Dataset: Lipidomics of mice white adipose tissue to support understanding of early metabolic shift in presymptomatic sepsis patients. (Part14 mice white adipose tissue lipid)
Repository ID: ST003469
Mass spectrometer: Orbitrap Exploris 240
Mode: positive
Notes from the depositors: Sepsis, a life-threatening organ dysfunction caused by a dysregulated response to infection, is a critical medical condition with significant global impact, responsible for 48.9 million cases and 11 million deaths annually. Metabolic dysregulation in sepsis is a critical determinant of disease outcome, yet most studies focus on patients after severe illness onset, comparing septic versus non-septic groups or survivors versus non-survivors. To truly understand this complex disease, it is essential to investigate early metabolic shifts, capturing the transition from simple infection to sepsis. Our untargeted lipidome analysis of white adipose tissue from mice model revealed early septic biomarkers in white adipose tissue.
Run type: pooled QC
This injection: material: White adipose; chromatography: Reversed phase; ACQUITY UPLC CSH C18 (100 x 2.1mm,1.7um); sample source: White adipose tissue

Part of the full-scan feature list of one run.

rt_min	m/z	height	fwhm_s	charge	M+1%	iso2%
6.00	926.251	2.1e6	9	1	89	70
6.00	670.508	1.0e6	5	1	41	-
6.00	662.512	9.2e5	8	1	42	-
6.00	789.199	6.7e5	5	-	-	-
6.01	804.226	4.1e6	6	1	73	57
6.01	783.110	3.9e6	6	1	69	60
6.01	745.154	3.9e6	6	1	68	66
6.01	767.135	2.2e6	5	1	58	58
6.01	788.198	7.7e5	5	-	-	-
6.03	577.126	2.5e6	6	1	60	38
6.03	698.274	1.8e6	5	1	59	44
6.03	896.166	6.5e5	8	1	88	-
6.03	788.561	6.3e5	7	-	-	-
6.04	1000.268	1.3e6	9	1	91	87
6.04	1000.195	1.0e6	5	1	87	91
6.04	900.800	6.4e5	3	1	73	-
6.05	972.164	4.1e6	7	1	81	81
6.05	1028.226	1.8e6	6	1	85	82
6.09	765.559	6.8e5	5	-	-	-
6.10	723.143	2.6e6	3	1	66	-
6.10	730.244	1.4e6	3	1	71	42
6.11	744.260	2.7e6	17	1	73	-
6.11	782.564	1.1e6	5	-	-	-
6.12	690.182	1.5e6	3	-	-	-
6.13	911.219	1.8e6	5	-	-	-
6.13	669.155	1.3e6	5	-	-	-
6.14	901.261	2.4e6	3	-	-	-
6.15	836.230	3.0e6	5	1	85	-
6.16	853.163	8.1e6	9	-	-	-
6.16	891.276	7.7e6	10	-	-	-
6.16	911.312	5.6e6	10	-	-	-
6.16	447.118	5.0e6	8	-	-	-
6.16	389.112	3.3e6	8	-	-	-
6.17	308.026	6.2e6	5	-	-	-
6.17	446.121	4.3e6	7	-	-	-
6.17	227.022	3.7e6	8	-	-	-
6.17	248.059	3.5e6	7	-	-	-
6.17	227.452	3.0e6	8	-	-	-
6.17	286.009	2.3e6	7	-	-	-
6.18	429.089	8.3e6	8	1	32	-
6.18	285.010	8.2e6	8	-	-	-
6.18	851.113	7.3e6	6	-	-	-
6.18	503.107	3.7e6	10	-	-	-
6.18	212.559	3.1e6	8	-	-	-
6.18	212.809	2.8e6	10	-	-	-
6.18	628.193	2.3e6	5	-	-	-
6.18	283.030	2.3e6	8	-	-	-
6.18	344.976	2.3e6	5	-	-	-
6.18	213.309	1.9e6	9	-	-	-
6.19	212.566	6.0e6	8	-	-	-
6.19	730.538	5.9e6	8	1	52	-
6.19	865.269	5.2e6	7	1	80	-
6.19	281.051	4.8e6	7	-	-	-
6.19	212.816	4.7e6	8	-	-	-
6.19	864.266	4.6e6	12	-	-	-
6.19	213.065	3.8e6	8	-	-	-
6.19	853.386	3.7e6	6	-	-	-
6.19	876.264	3.6e6	5	-	-	-
6.19	341.018	2.9e6	8	-	-	-
6.19	213.315	2.4e6	8	-	-	-
6.19	212.937	1.9e6	8	-	-	-
6.21	225.043	8.4e6	8	-	-	-
6.21	877.262	7.8e6	9	-	-	-
6.21	223.064	6.1e6	7	-	-	-
6.21	835.230	4.0e6	10	-	-	-
6.21	297.083	3.4e6	7	-	-	-
6.21	463.130	3.2e6	7	-	-	-
6.21	688.527	1.9e6	4	-	-	-
6.23	895.300	8.3e6	11	-	-	-
6.23	742.537	3.0e6	10	1	63	-
6.23	415.037	2.9e6	9	-	-	-
6.23	901.261	2.3e6	3	-	-	-
6.24	883.278	6.0e6	11	1	43	-
6.25	719.571	3.9e6	6	-	-	-
6.25	739.547	2.5e6	7	-	-	-
6.27	721.500	3.9e6	6	1	17	-
6.27	896.298	3.5e6	12	-	-	-
6.29	738.543	4.5e6	10	-	-	-
6.29	520.139	3.3e6	5	-	-	-
6.29	610.190	2.1e6	7	-	-	-
6.29	611.189	1.9e6	5	-	-	-
6.29	582.473	1.4e6	5	-	-	-
6.30	720.496	7.3e6	8	-	-	-
6.30	519.139	5.7e6	7	-	-	-
6.30	718.538	3.8e6	7	1	39	-
6.30	609.188	3.0e6	5	-	-	-
6.30	521.137	1.9e6	6	1	37	-
6.30	504.108	6.1e5	5	-	-	-
6.31	707.169	3.3e6	8	-	-	-
6.31	568.457	1.6e6	6	1	43	-
6.31	554.176	1.5e6	74	-	-	-
6.31	669.155	1.0e6	5	-	-	-
6.31	668.177	6.8e5	4	-	-	-
6.31	671.155	6.2e5	5	-	-	-
6.32	476.004	1.1e6	5	-	-	-
6.32	763.182	9.6e5	10	1	78	-
6.32	637.184	8.6e5	8	-	-	-
6.33	563.074	7.1e6	7	1	47	34
6.33	579.106	6.2e6	6	1	55	39
6.33	728.231	4.4e6	7	1	61	-
6.33	727.234	2.2e6	5	-	-	-
6.33	709.168	1.7e6	7	-	-	-
6.33	667.178	9.5e5	5	-	-	-
6.33	704.293	8.6e5	4	-	-	-
6.34	758.276	2.4e6	8	1	57	50
6.34	475.003	2.1e6	6	-	-	-
6.34	655.194	1.5e6	5	1	64	61
6.34	769.141	1.2e6	7	1	67	57
6.34	638.184	6.7e5	5	-	-	-
6.36	723.143	6.3e6	8	1	72	59
6.36	746.260	4.7e6	8	1	57	-
6.36	708.169	2.2e6	7	-	-	-
6.37	864.227	7.2e6	12	1	80	65
6.37	940.228	3.5e6	7	1	76	68
6.37	801.161	3.3e6	7	-	-	-
6.37	803.161	2.3e6	6	1	49	32
6.37	990.215	1.5e6	12	-	-	-
6.37	862.216	1.3e6	3	-	-	-
6.37	716.230	1.2e6	7	1	59	-
6.37	944.225	8.3e5	7	-	-	-
6.37	919.151	7.3e5	6	-	-	-
6.37	769.280	6.3e5	5	-	-	-
6.38	729.122	2.6e6	7	1	70	52
6.38	878.163	9.0e5	7	-	-	-
6.38	877.159	7.9e5	7	-	-	-
6.38	867.270	7.5e5	6	-	-	-
6.38	710.168	7.3e5	7	-	-	-
6.39	968.260	4.4e6	8	-	-	-
6.39	768.553	2.7e6	8	1	51	17
6.39	954.241	1.6e6	6	1	69	58
6.39	841.154	1.5e6	11	-	-	-
6.39	790.573	1.2e6	12	1	59	-
6.39	843.152	1.2e6	11	1	68	-
6.39	630.191	9.3e5	5	1	43	-
6.39	622.504	8.7e5	7	1	46	-
6.39	1042.279	8.6e5	11	-	-	-
6.39	933.127	7.4e5	7	1	87	91
6.39	678.567	6.8e5	6	-	-	-
6.40	969.261	4.5e6	8	1	81	51
6.40	726.531	2.0e6	7	1	52	-
6.40	857.130	1.4e6	12	1	78	71
6.40	842.153	1.3e6	10	-	-	-
6.40	740.548	1.3e6	6	-	-	-
6.40	851.166	1.2e6	5	-	-	-
6.40	926.254	1.1e6	7	1	90	69
6.40	629.192	1.0e6	3	-	-	-
6.40	804.551	6.6e5	7	1	73	-
6.40	450.431	6.5e5	6	-	-	-
6.41	730.208	2.4e6	5	1	68	51
6.41	681.473	9.1e5	5	-	-	-
6.42	986.216	4.3e6	12	1	92	81
6.42	1043.279	7.6e5	10	-	-	-
6.43	911.218	1.1e6	11	-	-	-
6.43	781.228	7.2e5	17	-	-	-
6.44	508.473	1.4e6	7	1	41	-
6.44	1014.248	9.9e5	8	1	88	94
6.44	526.483	7.6e5	7	1	38	-
6.45	648.254	1.3e6	7	1	59	53
6.45	714.506	1.3e6	7	1	47	23
6.45	646.505	8.4e5	7	-	-	-
6.45	702.569	6.2e5	5	-	-	-
6.46	804.263	6.5e5	7	1	66	50
6.48	654.247	2.5e6	5	1	64	49
6.48	647.144	8.1e5	6	1	58	52
6.49	522.151	1.5e6	6	-	-	-
6.49	788.232	1.0e6	5	-	-	-
6.49	620.465	9.5e5	7	1	43	-
6.49	879.242	9.3e5	3	-	-	-
6.49	789.233	9.1e5	5	1	74	48
6.50	519.139	3.0e6	8	1	50	34
6.50	523.151	8.7e5	8	-	-	-
6.51	892.256	4.6e6	6	1	77	72
6.51	802.163	2.9e6	6	-	-	-
6.51	743.174	1.1e6	5	-	-	-
6.51	745.174	7.1e5	4	-	-	-
6.52	670.239	2.8e6	8	-	-	-
6.52	744.175	8.9e5	6	-	-	-
6.52	973.165	7.1e5	5	1	82	-
6.53	842.197	9.9e5	6	-	-	-
6.53	1063.214	7.7e5	5	-	-	-
6.54	709.168	6.8e6	11	1	48	-
6.54	1062.214	7.0e5	6	-	-	-
6.55	593.158	3.7e6	6	1	58	-
6.55	740.559	3.4e6	8	1	45	-
6.55	716.229	2.1e6	11	1	61	-
6.55	671.241	2.0e6	8	1	57	27
6.55	550.520	2.0e6	6	1	47	-
6.55	684.202	1.8e6	9	-	-	-
6.55	523.098	1.5e6	6	1	55	-
6.55	764.522	1.2e6	8	1	44	-
6.55	798.157	7.4e5	8	-	-	-
6.55	477.430	7.0e5	8	-	-	-
6.55	596.222	6.5e5	52	-	-	-
6.56	494.457	4.4e6	6	1	43	-
6.56	203.086	2.8e6	7	-	-	-
6.56	972.166	6.8e5	6	-	-	-
6.56	772.137	6.4e5	8	-	-	-
6.57	580.107	6.9e6	6	1	57	-
6.57	758.276	6.7e6	10	-	-	-
6.57	475.003	5.1e6	7	1	47	30
